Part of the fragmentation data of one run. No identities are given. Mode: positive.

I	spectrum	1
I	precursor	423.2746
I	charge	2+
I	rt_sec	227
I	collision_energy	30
mz  Height [%]
89.060  100
90.063  3
102.067  22
124.081  15
131.070  3
133.086  82
134.090  3
146.094  6
155.099  11
177.112  26
199.125  4
221.138  4
//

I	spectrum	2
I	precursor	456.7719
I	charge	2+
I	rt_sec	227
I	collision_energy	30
mz  Height [%]
99.044  25
100.052  4
111.044  19
113.059  8
117.091  4
122.065  11
125.060  5
129.054  9
131.070  10
133.086  100
134.089  5
137.060  4
144.078  12
155.070  18
166.091  9
173.081  5
175.096  6
177.112  21
//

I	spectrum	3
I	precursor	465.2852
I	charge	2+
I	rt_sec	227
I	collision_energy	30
mz  Height [%]
99.044  24
111.044  18
113.060  6
122.065  10
129.055  8
131.070  11
133.086  100
134.089  4
144.078  10
155.070  16
166.091  8
173.081  7
175.097  8
177.112  24
199.096  5
219.122  6
221.139  4
241.135  5
//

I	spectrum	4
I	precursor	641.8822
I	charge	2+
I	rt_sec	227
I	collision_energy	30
mz  Height [%]
134.089  20
137.060  35
151.097  13
155.070  39
157.086  11
173.081  8
175.096  21
177.112  100
195.122  29
199.096  28
221.138  11
239.149  34
243.122  23
283.174  29
287.148  22
327.200  13
331.176  10
375.201  11
//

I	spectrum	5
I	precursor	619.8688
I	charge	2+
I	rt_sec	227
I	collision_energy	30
mz  Height [%]
131.070  7
133.086  100
134.090  6
137.060  5
151.097  4
155.071  7
157.086  3
175.096  4
177.112  20
178.116  3
195.122  7
199.097  4
221.139  2
239.149  7
243.123  4
283.174  6
287.148  4
327.201  3
//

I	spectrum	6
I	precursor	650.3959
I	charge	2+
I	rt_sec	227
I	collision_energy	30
mz  Height [%]
137.060  23
139.076  8
151.096  19
155.070  32
157.086  14
175.097  30
177.112  100
195.123  29
199.096  26
221.138  15
239.149  39
243.122  18
283.176  24
287.149  18
327.201  13
331.176  17
375.201  10
415.253  12
//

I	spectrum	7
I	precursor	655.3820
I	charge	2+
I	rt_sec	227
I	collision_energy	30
mz  Height [%]
137.060  51
139.075  13
151.097  10
153.055  9
155.070  58
157.086  14
175.096  18
177.112  100
195.123  22
199.096  26
239.149  18
243.123  18
283.175  10
287.150  16
331.175  21
375.201  10
419.228  12
463.251  10
//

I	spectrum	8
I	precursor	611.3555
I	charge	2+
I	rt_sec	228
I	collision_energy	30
mz  Height [%]
131.070  10
133.086  100
134.089  15
137.060  7
151.097  2
155.070  7
175.096  4
177.112  18
178.115  4
195.123  6
199.097  3
226.936  2
239.151  4
243.122  2
283.176  3
287.149  2
331.176  2
613.343  2
//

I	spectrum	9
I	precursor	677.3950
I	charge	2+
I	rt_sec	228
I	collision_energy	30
mz  Height [%]
151.096  13
153.056  6
155.070  47
175.097  21
177.112  100
181.085  7
195.123  14
199.096  19
221.139  8
239.149  19
243.123  14
283.173  11
287.148  20
327.202  11
331.175  19
375.201  18
419.227  15
463.254  7
//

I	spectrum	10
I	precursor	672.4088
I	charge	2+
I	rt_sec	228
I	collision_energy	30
mz  Height [%]
151.097  12
155.070  35
157.086  10
175.096  19
177.112  100
195.122  26
199.096  27
219.122  8
221.138  11
239.149  27
243.124  16
283.176  24
287.148  18
327.200  19
331.173  14
371.229  9
375.200  11
419.226  9
//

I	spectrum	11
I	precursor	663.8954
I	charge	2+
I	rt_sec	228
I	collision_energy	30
mz  Height [%]
151.096  12
155.070  45
157.086  11
175.097  23
177.112  100
195.123  31
199.097  26
221.138  13
239.148  31
243.123  22
283.175  22
287.150  22
302.150  30
327.201  13
331.176  20
371.228  10
375.201  11
419.228  9
//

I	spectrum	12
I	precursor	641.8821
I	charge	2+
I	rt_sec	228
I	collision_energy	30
mz  Height [%]
134.089  54
137.059  29
151.097  13
155.070  32
157.086  10
175.096  23
177.112  100
178.116  15
181.086  10
195.123  30
199.097  19
221.138  14
239.149  33
243.123  17
283.175  19
287.150  13
327.203  14
371.227  10
//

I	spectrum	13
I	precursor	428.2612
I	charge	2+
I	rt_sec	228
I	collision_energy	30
mz  Height [%]
90.063  6
102.067  37
102.569  4
111.073  3
124.081  21
124.583  3
131.070  5
133.086  100
134.090  5
146.094  8
155.099  6
177.112  18
//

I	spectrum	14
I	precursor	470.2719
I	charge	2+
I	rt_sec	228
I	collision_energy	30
mz  Height [%]
99.044  34
100.052  10
102.067  7
111.044  25
113.060  7
117.091  6
122.065  21
125.060  7
129.055  10
131.070  12
133.086  100
144.078  14
155.070  16
166.091  7
173.080  6
175.097  4
177.112  20
199.097  4
//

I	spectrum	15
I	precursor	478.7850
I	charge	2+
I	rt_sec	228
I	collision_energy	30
mz  Height [%]
102.068  4
111.044  19
113.059  6
117.091  4
122.065  12
125.060  5
129.055  7
131.070  11
133.086  100
134.090  4
144.078  10
155.070  15
166.091  6
173.081  6
175.097  5
177.112  23
199.097  3
219.122  3
//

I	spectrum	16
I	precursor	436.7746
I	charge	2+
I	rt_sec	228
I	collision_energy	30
mz  Height [%]
102.067  31
102.569  3
117.091  3
124.081  18
131.070  5
133.086  100
134.090  4
146.094  5
155.098  7
175.097  2
177.112  22
221.139  3
//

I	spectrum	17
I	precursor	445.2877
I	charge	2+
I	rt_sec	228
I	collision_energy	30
mz  Height [%]
102.067  20
124.081  16
124.583  2
131.070  4
133.086  100
134.089  4
146.094  6
155.099  12
175.096  3
177.112  32
177.614  2
199.126  4
221.138  5
//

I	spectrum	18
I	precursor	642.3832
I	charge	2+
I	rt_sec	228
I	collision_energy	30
mz  Height [%]
134.090  22
137.060  30
151.096  11
155.070  36
175.096  18
177.112  100
178.116  8
181.085  8
195.122  36
199.097  17
221.139  10
226.927  12
239.149  33
243.121  14
283.175  30
287.148  16
327.199  19
415.254  10
//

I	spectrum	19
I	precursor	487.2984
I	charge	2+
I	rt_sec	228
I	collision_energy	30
mz  Height [%]
111.044  18
113.060  8
117.091  4
122.065  9
129.055  8
131.070  9
133.086  100
134.089  5
144.078  8
155.070  15
166.091  8
173.081  7
175.097  7
177.112  24
199.097  4
219.121  5
221.139  5
239.149  4
//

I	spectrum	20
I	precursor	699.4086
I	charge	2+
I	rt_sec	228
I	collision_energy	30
mz  Height [%]
151.097  11
155.070  43
175.096  17
177.112  100
181.087  7
195.123  15
199.096  10
221.137  10
226.926  9
239.150  16
243.123  14
283.175  15
287.149  14
327.201  8
331.175  14
375.202  19
419.225  14
463.253  11
//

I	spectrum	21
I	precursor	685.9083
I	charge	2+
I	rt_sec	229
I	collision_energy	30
mz  Height [%]
151.097  11
155.070  41
157.086  14
175.096  22
177.112  100
181.086  9
195.122  24
199.097  22
221.138  11
239.149  27
243.122  22
283.175  26
287.149  19
327.200  16
331.174  12
371.226  9
375.202  16
419.228  10
//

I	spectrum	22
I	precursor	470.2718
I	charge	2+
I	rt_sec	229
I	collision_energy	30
mz  Height [%]
99.044  36
100.053  7
102.068  7
111.044  22
113.060  6
117.091  4
122.065  22
125.060  7
129.054  8
131.070  10
133.086  100
134.090  6
144.078  16
155.070  21
166.091  7
173.081  5
177.112  18
188.104  4
//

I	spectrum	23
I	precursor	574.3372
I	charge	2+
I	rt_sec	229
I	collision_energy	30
mz  Height [%]
131.070  8
133.086  100
134.090  4
137.060  8
151.097  5
153.056  3
155.070  14
157.086  4
175.096  5
177.112  18
195.123  8
199.097  6
215.139  6
239.149  5
243.123  4
283.174  3
287.150  3
327.199  2
//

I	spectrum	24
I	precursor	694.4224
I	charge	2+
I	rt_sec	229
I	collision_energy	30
mz  Height [%]
151.097  11
155.071  32
157.086  9
175.096  14
177.112  100
195.122  19
199.096  20
221.138  13
239.149  25
243.121  16
283.175  24
287.150  17
327.201  21
331.176  12
371.228  10
375.200  7
415.254  7
459.280  7
//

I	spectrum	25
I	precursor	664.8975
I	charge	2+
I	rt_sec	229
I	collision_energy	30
mz  Height [%]
151.097  10
155.070  33
157.086  10
175.097  19
177.112  100
178.115  13
195.122  24
199.096  15
221.139  19
239.149  26
243.123  13
283.176  23
284.179  9
287.149  10
327.201  17
331.175  8
371.227  9
419.225  8
//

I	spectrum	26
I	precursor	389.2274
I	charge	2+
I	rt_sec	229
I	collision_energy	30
mz  Height [%]
83.049  6
87.044  56
89.060  100
90.063  4
99.044  22
100.052  9
111.044  18
113.060  5
122.065  26
129.055  7
131.070  7
133.086  46
134.089  4
144.078  18
155.070  12
166.091  6
175.097  4
177.112  12
//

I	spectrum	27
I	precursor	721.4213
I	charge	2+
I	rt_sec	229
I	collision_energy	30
mz  Height [%]
153.054  7
155.070  36
175.096  20
177.112  100
195.122  9
199.096  15
221.138  9
226.942  11
239.148  15
243.123  7
283.175  9
287.149  13
327.200  7
331.175  13
375.200  18
419.228  17
463.255  8
507.279  8
//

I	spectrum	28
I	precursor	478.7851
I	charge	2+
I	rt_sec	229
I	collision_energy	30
mz  Height [%]
102.068  5
111.044  18
113.060  7
117.091  4
122.065  12
125.060  4
129.055  9
131.070  9
133.086  100
134.090  8
137.060  4
144.078  6
155.070  15
166.091  7
173.081  6
175.097  5
177.112  25
219.124  3
//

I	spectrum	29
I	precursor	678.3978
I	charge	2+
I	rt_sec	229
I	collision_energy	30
mz  Height [%]
151.097  11
153.054  12
155.070  42
156.074  13
157.086  11
175.096  25
177.112  100
178.116  15
195.122  23
199.096  19
221.137  9
226.925  8
239.149  21
243.122  13
283.175  10
287.149  12
331.175  10
375.201  10
//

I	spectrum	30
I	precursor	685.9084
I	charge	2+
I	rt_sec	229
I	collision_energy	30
mz  Height [%]
151.096  9
155.070  40
157.086  12
175.096  24
177.112  100
181.086  7
195.123  27
199.096  20
221.138  15
226.922  8
239.149  31
243.123  21
283.175  27
287.150  11
327.199  20
331.176  10
371.227  11
375.201  9
//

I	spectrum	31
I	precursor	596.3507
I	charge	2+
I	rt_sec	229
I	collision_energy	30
mz  Height [%]
125.060  2
131.070  8
133.086  100
134.089  5
137.059  10
151.096  4
153.055  2
155.070  12
157.086  3
175.096  3
177.112  18
195.122  7
199.096  7
239.149  6
243.121  6
283.175  3
287.148  4
//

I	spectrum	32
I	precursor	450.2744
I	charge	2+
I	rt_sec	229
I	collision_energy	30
mz  Height [%]
102.067  41
102.569  5
115.075  2
117.091  2
124.081  21
124.583  2
131.070  5
133.086  100
134.090  3
146.094  8
155.099  8
159.102  3
177.112  21
//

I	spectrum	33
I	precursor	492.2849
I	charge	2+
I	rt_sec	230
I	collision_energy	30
mz  Height [%]
111.044  20
113.060  6
117.092  5
122.065  16
124.081  4
125.060  6
129.054  9
131.070  9
133.086  100
134.089  4
137.060  5
144.078  12
155.070  15
166.091  8
173.081  4
175.097  6
177.112  18
199.097  4
//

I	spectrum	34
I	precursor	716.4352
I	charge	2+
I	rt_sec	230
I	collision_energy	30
mz  Height [%]
153.055  7
155.070  29
157.086  10
175.096  23
177.112  100
195.123  19
199.097  14
221.137  11
239.149  26
243.123  14
283.175  27
287.149  16
327.203  17
331.175  14
371.230  12
375.201  10
415.254  10
419.227  8
//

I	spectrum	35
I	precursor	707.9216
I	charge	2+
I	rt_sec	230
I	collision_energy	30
mz  Height [%]
151.097  11
153.055  9
155.070  32
157.086  12
175.097  20
177.112  100
195.122  23
199.096  13
221.138  16
239.148  29
243.123  17
283.174  21
287.149  14
327.201  22
331.175  13
371.226  10
375.201  8
419.226  10
//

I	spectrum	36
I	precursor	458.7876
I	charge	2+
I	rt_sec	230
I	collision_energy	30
mz  Height [%]
102.067  23
117.091  4
124.081  15
131.070  4
133.086  100
134.090  4
146.094  4
155.099  6
175.097  3
177.112  25
221.138  3
//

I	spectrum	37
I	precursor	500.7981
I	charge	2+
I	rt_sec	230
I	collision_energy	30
mz  Height [%]
111.044  18
113.060  6
117.091  5
122.065  11
125.060  3
129.054  7
131.070  11
133.086  100
137.060  4
144.078  9
155.070  16
166.091  7
173.081  3
175.096  5
177.112  23
199.096  3
221.138  3
239.149  3
//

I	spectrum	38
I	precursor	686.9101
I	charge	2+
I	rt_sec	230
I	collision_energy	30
mz  Height [%]
151.097  16
155.070  28
157.087  12
175.097  18
177.112  100
178.116  13
195.124  33
199.097  17
221.138  12
226.935  10
239.148  27
243.122  7
283.175  23
287.150  9
327.202  16
371.226  10
415.254  8
459.274  8
//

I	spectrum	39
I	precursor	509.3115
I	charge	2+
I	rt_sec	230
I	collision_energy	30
mz  Height [%]
111.044  19
113.060  8
117.091  5
122.065  7
125.060  4
129.055  6
131.070  9
133.086  100
134.090  5
144.078  6
155.070  13
166.091  6
173.080  5
175.097  4
177.112  25
199.097  4
221.138  4
371.226  5
//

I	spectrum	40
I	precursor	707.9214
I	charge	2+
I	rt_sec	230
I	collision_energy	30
mz  Height [%]
151.097  14
155.070  32
157.086  13
175.097  23
177.112  100
178.116  9
195.123  17
199.096  13
221.139  12
226.921  9
239.149  32
243.123  19
283.175  27
287.150  10
327.201  17
331.175  15
371.226  8
415.252  12
//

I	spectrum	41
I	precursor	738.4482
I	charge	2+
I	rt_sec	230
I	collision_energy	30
mz  Height [%]
155.070  33
157.086  8
175.096  23
177.112  100
195.123  20
199.096  18
221.137  17
239.148  22
243.124  15
283.175  23
287.149  13
327.202  19
331.175  10
371.228  11
375.201  10
415.253  10
419.228  10
463.253  9
//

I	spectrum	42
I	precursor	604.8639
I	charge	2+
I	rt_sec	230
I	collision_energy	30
mz  Height [%]
131.070  9
133.086  100
134.090  5
137.060  8
151.096  6
155.070  13
157.086  3
175.097  4
177.112  18
195.123  9
199.096  5
229.154  4
239.148  6
243.123  4
279.146  3
283.175  5
287.149  4
327.202  3
//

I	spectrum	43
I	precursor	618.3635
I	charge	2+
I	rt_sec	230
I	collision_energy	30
mz  Height [%]
131.070  8
133.086  100
134.089  4
137.060  9
151.097  4
155.070  12
157.087  3
175.096  5
177.112  17
195.123  6
199.096  7
239.149  3
243.123  4
283.174  3
287.150  4
331.177  2
//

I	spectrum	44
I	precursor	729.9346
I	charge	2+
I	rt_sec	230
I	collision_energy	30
mz  Height [%]
155.070  38
157.086  10
175.097  19
177.112  100
195.122  17
199.096  16
221.138  15
226.929  8
239.148  25
243.123  15
283.175  26
287.149  14
327.200  19
331.176  12
371.229  10
375.201  12
415.255  11
419.226  10
//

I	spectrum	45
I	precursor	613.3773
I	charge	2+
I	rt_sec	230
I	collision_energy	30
mz  Height [%]
131.070  8
133.086  100
134.089  5
137.060  7
151.096  7
155.070  11
175.096  5
177.112  25
195.123  9
197.129  7
199.096  4
225.124  9
239.149  7
241.081  7
243.133  10
259.092  8
283.175  6
354.165  5
//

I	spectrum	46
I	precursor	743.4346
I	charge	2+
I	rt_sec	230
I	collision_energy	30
mz  Height [%]
153.055  7
155.070  44
157.086  11
175.097  27
177.112  100
181.086  8
195.122  15
199.097  20
226.928  8
239.149  14
243.122  11
283.176  9
287.149  12
327.203  12
331.174  10
375.201  9
419.228  14
463.253  12
//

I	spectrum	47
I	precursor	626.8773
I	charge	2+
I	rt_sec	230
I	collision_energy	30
mz  Height [%]
131.071  9
133.086  100
134.090  5
137.060  9
151.096  5
155.070  12
157.087  3
175.096  6
177.112  24
195.123  9
199.096  7
221.138  3
239.149  8
243.122  5
283.175  5
287.149  3
327.202  3
331.175  3
//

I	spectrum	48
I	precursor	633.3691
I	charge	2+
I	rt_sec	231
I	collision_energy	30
mz  Height [%]
133.086  100
134.089  5
137.060  6
151.097  2
155.070  8
157.085  2
175.096  3
177.112  20
181.087  2
195.123  5
199.096  3
226.927  4
230.114  4
231.117  2
239.149  4
283.176  3
327.203  2
//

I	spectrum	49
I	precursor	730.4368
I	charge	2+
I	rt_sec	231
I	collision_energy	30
mz  Height [%]
153.054  7
155.070  29
157.086  9
175.097  20
177.112  100
195.123  19
199.096  13
219.123  7
221.138  14
226.931  9
239.148  26
243.122  11
283.176  19
287.148  11
327.202  14
331.173  9
371.227  7
375.199  8
//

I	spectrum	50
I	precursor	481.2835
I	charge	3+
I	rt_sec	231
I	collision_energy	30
mz  Height [%]
151.097  9
155.070  18
155.098  20
157.086  7
175.096  12
177.112  100
178.115  7
181.087  6
195.123  15
199.097  8
219.122  6
221.138  8
226.925  10
239.148  12
243.122  6
283.174  8
287.148  10
327.201  5
//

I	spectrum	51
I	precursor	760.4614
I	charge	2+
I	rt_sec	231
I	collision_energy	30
mz  Height [%]
155.070  27
157.086  10
175.096  19
177.112  100
195.123  18
199.096  12
221.138  14
239.149  21
243.123  12
283.175  21
287.149  15
327.201  14
331.175  12
371.226  12
375.202  10
415.255  10
419.228  9
459.281  7
//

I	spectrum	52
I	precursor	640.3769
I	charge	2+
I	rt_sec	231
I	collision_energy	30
mz  Height [%]
133.086  100
134.089  5
137.060  9
151.097  3
153.054  2
155.070  13
175.096  5
177.112  16
195.122  4
199.096  5
221.138  2
239.148  4
243.123  2
283.175  3
287.148  3
//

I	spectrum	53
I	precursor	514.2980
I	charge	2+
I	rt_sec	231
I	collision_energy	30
mz  Height [%]
111.044  15
113.059  6
117.091  4
122.065  14
124.081  4
125.060  3
129.055  6
131.070  7
133.086  100
134.089  3
137.060  4
144.078  9
155.070  13
166.091  5
175.097  4
177.112  21
239.149  3
789.446  3
//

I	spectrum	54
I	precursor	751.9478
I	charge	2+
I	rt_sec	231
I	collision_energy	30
mz  Height [%]
151.097  9
155.070  31
157.086  12
175.096  21
177.112  100
181.086  8
195.122  16
199.096  11
221.138  11
239.149  24
243.123  12
283.175  22
287.149  13
327.200  18
331.175  10
371.228  13
375.203  7
415.254  9
//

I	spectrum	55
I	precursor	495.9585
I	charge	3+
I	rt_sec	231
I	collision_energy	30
mz  Height [%]
151.097  7
155.070  33
155.099  12
157.086  12
175.097  18
177.112  100
178.115  11
181.085  12
195.122  19
195.483  9
199.097  14
226.947  9
239.148  31
243.124  9
283.176  13
331.174  11
389.676  7
497.793  7
//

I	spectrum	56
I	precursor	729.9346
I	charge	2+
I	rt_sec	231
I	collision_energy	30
mz  Height [%]
151.097  7
155.070  26
157.086  10
175.097  21
177.112  100
178.116  11
181.086  9
195.122  20
199.097  10
221.138  13
239.149  20
243.123  12
283.175  19
327.202  15
331.176  7
371.229  9
375.200  7
415.254  7
//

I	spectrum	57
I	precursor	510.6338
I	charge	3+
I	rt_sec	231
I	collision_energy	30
mz  Height [%]
151.097  7
155.070  28
155.099  13
175.096  17
177.112  100
178.117  5
181.086  5
195.122  14
199.096  9
199.124  11
221.138  14
226.934  7
239.149  14
243.123  6
283.175  10
327.200  8
375.201  6
463.260  5
//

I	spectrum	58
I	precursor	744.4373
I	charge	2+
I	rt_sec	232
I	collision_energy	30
mz  Height [%]
151.097  11
155.070  38
157.087  9
175.097  27
177.112  100
178.116  16
181.085  9
195.122  13
199.097  13
221.139  9
226.935  13
239.149  16
243.122  10
269.139  8
283.175  15
287.149  14
331.176  11
375.202  9
//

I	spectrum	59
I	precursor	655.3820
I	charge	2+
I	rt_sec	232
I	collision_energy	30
mz  Height [%]
137.060  28
151.097  15
155.070  34
175.096  20
177.112  100
195.122  31
199.097  22
221.138  13
226.931  9
239.149  32
243.123  14
283.176  22
287.150  14
327.202  14
360.190  22
371.228  11
415.255  10
657.366  64
//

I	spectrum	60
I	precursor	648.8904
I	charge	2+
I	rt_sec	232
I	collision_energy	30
mz  Height [%]
137.060  34
151.097  24
153.054  11
155.070  46
157.086  10
175.096  22
177.112  100
181.087  8
195.123  34
199.096  17
239.150  29
243.122  20
283.175  23
287.150  12
327.202  12
331.176  14
375.203  9
415.253  9
//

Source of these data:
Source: Lacticaseibacillus casei
Instrument: Thermo Orbitrap Exploris 120
Treatment: hydrogen peroxide oxidative stress
Method: positive ion mode, reversed phase
Genotype: evolved strain
Time: 2 hours
Dose: 1.5 mM
Medium: MRS
Material: bacterial cells
Study: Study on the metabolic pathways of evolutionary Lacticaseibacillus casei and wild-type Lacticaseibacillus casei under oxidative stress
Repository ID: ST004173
